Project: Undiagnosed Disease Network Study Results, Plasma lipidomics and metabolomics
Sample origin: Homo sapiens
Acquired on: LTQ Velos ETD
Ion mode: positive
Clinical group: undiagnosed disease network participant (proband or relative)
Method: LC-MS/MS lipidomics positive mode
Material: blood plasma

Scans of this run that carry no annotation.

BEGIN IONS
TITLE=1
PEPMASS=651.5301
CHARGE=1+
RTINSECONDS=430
163.1119 16
184.0735 7
219.1743 100
322.8167 8
539.1964 8
595.2584 34
END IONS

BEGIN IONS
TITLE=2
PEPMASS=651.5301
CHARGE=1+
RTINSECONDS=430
203.0860 4
219.0749 40
593.3466 5
595.1453 100
607.2424 5
633.3484 11
END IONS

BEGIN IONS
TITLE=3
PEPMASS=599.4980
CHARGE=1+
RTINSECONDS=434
183.9481 7
273.2761 5
470.1252 100
475.3590 6
517.3179 7
525.4955 7
526.2009 26
539.2544 7
541.2740 6
563.2486 4
580.3822 6
581.3839 47
582.3967 18
590.6514 6
END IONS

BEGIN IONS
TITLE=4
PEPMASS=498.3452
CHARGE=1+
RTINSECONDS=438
183.9695 94
184.9560 44
185.9751 26
478.2210 4
479.2731 32
480.2473 100
END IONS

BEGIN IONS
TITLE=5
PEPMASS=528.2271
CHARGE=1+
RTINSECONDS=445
96.0807 100
184.0737 30
528.2281 14
END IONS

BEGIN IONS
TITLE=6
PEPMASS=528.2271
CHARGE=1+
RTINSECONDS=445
184.0097 52
241.1604 8
322.1293 5
377.0413 6
378.1638 17
387.2844 35
433.1402 7
448.2105 8
467.3001 4
469.2263 9
472.1285 18
510.3320 100
511.3325 5
END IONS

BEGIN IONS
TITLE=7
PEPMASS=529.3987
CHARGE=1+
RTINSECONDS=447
184.0071 100
184.9689 22
511.3568 29
512.3196 84
END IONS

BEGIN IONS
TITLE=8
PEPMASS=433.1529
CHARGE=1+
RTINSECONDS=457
215.1378 13
223.0158 9
245.0001 10
271.2036 10
279.1006 32
321.0255 26
335.1556 69
377.0850 100
414.3151 5
415.3989 6
END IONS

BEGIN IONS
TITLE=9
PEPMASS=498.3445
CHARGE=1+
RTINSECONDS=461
104.0227 6
183.9980 24
184.9786 11
185.9719 6
478.2608 4
479.3024 36
480.2564 100
END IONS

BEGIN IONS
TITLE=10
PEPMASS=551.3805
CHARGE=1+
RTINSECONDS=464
104.1069 38
146.9819 7
492.3081 100
551.3815 11
END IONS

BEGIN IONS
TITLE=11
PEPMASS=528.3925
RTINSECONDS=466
104.1069 40
184.0734 100
510.3848 13
528.3962 41
END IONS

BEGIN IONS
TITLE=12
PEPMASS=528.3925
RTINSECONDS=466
183.9918 24
510.3161 27
511.3306 100
END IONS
